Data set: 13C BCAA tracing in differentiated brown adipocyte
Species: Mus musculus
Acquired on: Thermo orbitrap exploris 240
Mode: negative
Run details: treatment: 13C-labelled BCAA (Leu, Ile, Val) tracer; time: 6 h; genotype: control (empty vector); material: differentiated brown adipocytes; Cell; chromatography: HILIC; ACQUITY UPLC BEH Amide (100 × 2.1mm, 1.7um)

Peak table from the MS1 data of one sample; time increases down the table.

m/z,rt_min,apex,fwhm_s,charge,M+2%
654.0825,7.84,3.2e5,3,-,-
776.0839,7.84,3.0e5,3,-,-
121.0885,7.84,2.6e5,61,-,-
798.0660,7.84,2.0e5,4,1,-
238.9055,7.84,1.5e5,5,-,-
452.0362,7.84,1.4e5,3,-,-
415.9899,7.84,1.1e5,3,-,-
676.0644,7.84,1.0e5,3,-,-
399.0096,7.84,8.5e4,3,-,-
294.9627,7.84,8.1e4,3,-,-
268.9739,7.84,7.7e4,3,-,-
236.9477,7.84,7.4e4,3,-,-
547.1215,7.84,7.3e4,3,-,-
154.9751,7.86,4.8e5,3,-,-
314.0137,7.86,2.7e5,6,-,-
232.9525,7.86,2.3e5,7,-,-
378.9945,7.86,2.0e5,3,-,-
303.0836,7.86,1.2e5,3,-,-
314.9654,7.87,3.9e5,7,-,-
347.0393,7.87,2.3e5,5,1,-
455.0472,7.87,1.4e5,5,-,-
313.9691,7.87,9.8e4,13,-,-
312.9456,7.87,9.7e4,4,-,-
210.9723,7.87,8.0e4,24,-,-
396.0162,7.87,8.0e4,6,-,-
262.9532,7.87,7.0e4,13,-,-
236.0235,7.88,6.5e5,4,1,-
587.0300,7.88,3.6e5,6,1,7
297.0036,7.88,2.2e5,4,-,-
129.0194,7.88,1.3e5,5,-,-
181.9860,7.88,1.1e5,8,-,-
189.0405,7.88,8.8e4,5,-,-
445.0529,7.90,1.1e6,3,1,-
271.0573,7.90,3.1e5,3,-,-
260.0412,7.90,2.4e5,4,-,-
467.0350,7.90,1.8e5,3,-,-
273.0382,7.90,8.9e4,5,-,-
359.0638,7.92,5.2e5,4,1,10
175.0248,7.92,2.2e5,4,-,-
441.0672,7.92,1.5e5,4,1,-
168.9908,7.94,2.7e5,9,-,-
146.9660,7.95,8.2e4,11,-,-
561.1082,7.97,1.2e5,4,-,-
324.9456,7.97,9.5e4,12,-,-
210.9317,7.97,7.5e4,11,-,-
677.1130,7.97,7.1e4,4,-,-
376.0428,7.98,2.0e5,3,-,-
398.0249,7.98,8.8e4,3,-,-
235.9536,7.99,1.0e6,11,-,-
172.9579,7.99,9.7e5,12,-,-
313.9311,7.99,3.2e5,10,1,11
278.0006,7.99,2.3e5,10,-,-
208.9346,7.99,1.9e5,11,-,-
588.0754,7.99,1.7e5,3,-,-
173.9574,7.99,1.0e5,12,-,-
246.9812,7.99,8.8e4,14,-,-
399.9238,7.99,7.7e4,5,-,-
232.9791,8.01,1.6e5,12,-,-
154.9474,8.01,1.2e5,12,-,-
196.9943,8.01,1.1e5,12,-,-
305.0233,8.01,8.1e4,17,-,-
237.9502,8.01,7.4e4,11,-,-
426.0219,8.04,8.4e5,7,1,2
259.0225,8.04,4.8e5,5,1,-
207.0421,8.04,2.6e5,4,-,-
448.0039,8.04,1.6e5,5,1,-
580.0590,8.04,1.1e5,5,-,-
341.0250,8.04,9.1e4,4,-,-
232.9247,8.04,8.2e4,12,-,-
204.0149,8.05,1.8e5,3,-,-
199.0014,8.05,8.3e4,21,-,-
117.0194,8.06,7.3e5,5,1,12
161.0091,8.06,3.4e5,5,1,21
322.0447,8.06,1.8e5,5,-,-
677.1132,8.06,1.2e5,4,-,-
205.0353,8.08,7.3e5,32,1,-
166.9751,8.08,4.2e5,4,-,-
207.0421,8.08,3.0e5,8,-,-
176.9569,8.08,1.8e5,2,-,-
244.9525,8.08,1.8e5,4,-,-
194.0294,8.08,1.1e5,3,-,-
322.9300,8.08,8.3e4,3,-,-
78.9590,8.09,1.1e6,7,-,-
214.9419,8.09,4.4e5,5,-,-
370.9238,8.09,3.7e5,3,-,-
258.9602,8.09,2.4e5,6,-,-
261.0729,8.09,2.2e5,4,-,-
324.9734,8.09,2.0e5,5,-,-
233.9521,8.09,2.0e5,5,-,-
322.9577,8.09,1.7e5,3,-,-
328.9405,8.09,1.6e5,5,-,-
311.9292,8.09,1.2e5,5,1,-
406.9174,8.09,1.1e5,5,-,-
332.9397,8.09,1.1e5,4,-,-
292.9470,8.09,1.1e5,4,-,-
312.9267,8.09,9.6e4,4,-,-
244.9705,8.09,8.6e4,3,-,-
254.9005,8.10,8.0e5,5,-,-
288.9968,8.10,2.0e5,5,-,-
274.9341,8.10,1.2e5,7,-,-
255.9004,8.10,8.9e4,4,-,-
296.9160,8.10,7.7e4,7,-,-
338.0667,8.12,2.9e5,3,-,-
362.0503,8.12,1.2e5,5,-,-
155.0018,8.13,1.0e6,28,-,-
247.0573,8.13,2.0e5,3,-,-
118.0146,8.13,1.3e5,3,-,-
96.9696,8.15,6.9e5,7,-,-
158.9935,8.15,1.2e5,3,-,-
260.9759,8.15,1.2e5,20,-,-
173.0091,8.16,2.4e5,29,1,24
317.0281,8.16,2.0e5,3,-,-
577.0118,8.16,1.9e5,3,-,-
347.0016,8.16,1.2e5,7,-,-
412.0682,8.16,9.6e4,3,-,-
282.9579,8.16,7.5e4,14,-,-
294.9936,8.17,5.7e5,27,1,19
111.0088,8.17,5.5e5,15,-,-
402.9946,8.17,4.0e5,5,1,-
195.0332,8.17,2.1e5,28,-,-
189.0042,8.17,1.6e5,6,1,15
112.0122,8.17,1.2e5,28,-,-
202.0850,8.17,8.7e4,31,-,-
140.0118,8.19,1.9e5,2,-,-
441.0329,8.19,1.8e5,4,-,-
292.9947,8.19,1.2e5,4,-,-
218.9466,8.19,1.1e5,5,-,-
184.0017,8.19,1.1e5,5,-,-
113.0155,8.19,8.0e4,27,-,-
236.9572,8.19,7.7e4,10,-,-
196.0365,8.19,7.2e4,24,-,-
178.9727,8.20,2.1e5,38,-,-
191.0268,8.20,1.4e5,8,-,-
191.0284,8.20,7.7e4,10,-,-
87.0087,8.21,2.3e5,15,-,-
191.0140,8.21,1.9e5,15,-,-
172.9579,8.23,6.3e5,11,-,-
140.0119,8.23,5.0e5,7,-,-
222.0149,8.23,2.6e5,8,-,-
610.1133,8.23,1.2e5,4,1,-
304.0182,8.23,1.1e5,8,-,-
259.9707,8.23,1.0e5,5,-,-
237.9886,8.23,1.0e5,7,-,-
217.9892,8.23,7.5e4,7,-,-
259.0225,8.25,3.6e5,4,-,-
174.9469,8.25,2.2e5,12,-,-
495.9565,8.25,1.0e5,4,-,-
257.0069,8.25,8.2e4,6,-,-
155.0018,8.27,1.0e6,5,-,-
101.0244,8.27,3.7e5,62,-,-
293.9973,8.27,1.4e5,28,-,-
469.0268,8.27,1.3e5,3,-,-
406.5424,8.27,1.0e5,2,-,-
202.0727,8.27,9.2e4,24,-,-
347.0017,8.27,8.7e4,7,-,-
418.0055,8.27,8.7e4,4,-,-
112.9856,8.28,7.6e5,50,-,-
96.9696,8.28,7.3e5,11,-,-
184.9857,8.28,3.7e5,7,-,-
376.0296,8.28,1.1e5,3,-,-
270.9862,8.28,9.7e4,3,-,-
425.0804,8.28,9.0e4,7,-,-
314.9760,8.30,1.2e5,5,-,-
402.0107,8.30,7.7e4,3,-,-
273.0018,8.31,1.1e5,4,-,-
625.9480,8.31,8.8e4,3,-,-
527.9708,8.32,6.7e5,3,1,-
201.0255,8.32,4.4e5,124,-,-
587.9794,8.32,3.9e5,3,1,9
549.9528,8.32,1.8e5,4,-,-
293.4861,8.32,1.5e5,3,-,-
263.4754,8.32,1.4e5,3,2,-
609.9611,8.32,1.2e5,4,-,-
371.9740,8.32,1.1e5,20,-,-
202.0738,8.32,9.4e4,15,-,-
603.9553,8.32,8.9e4,3,-,-
576.0278,8.34,1.1e5,4,-,-
234.9415,8.35,1.0e6,7,-,-
312.9190,8.35,3.0e5,9,-,-
422.0873,8.35,1.7e5,2,-,-
408.9577,8.35,1.4e5,4,-,-
594.0383,8.35,8.7e4,3,-,-
111.0088,8.36,4.0e5,7,-,-
256.9705,8.36,1.2e5,4,-,-
400.9555,8.36,9.5e4,4,-,-
521.9836,8.38,2.4e5,4,-,-
313.9240,8.38,2.2e5,3,-,-
134.0472,8.38,1.1e5,104,-,-
314.9655,8.39,2.2e5,20,-,-
353.0025,8.39,8.5e4,6,-,-
502.9889,8.40,3.6e5,4,-,-
87.0087,8.40,2.2e5,4,-,-
207.0421,8.40,1.9e5,14,-,-
742.0686,8.40,1.2e5,2,-,-
542.9815,8.40,1.2e5,3,-,-
564.9519,8.40,7.7e4,3,-,-
611.1449,8.42,1.0e6,3,1,19
372.9606,8.42,4.2e5,4,-,-
520.9995,8.42,4.1e5,3,1,-
168.0431,8.42,2.9e5,5,-,-
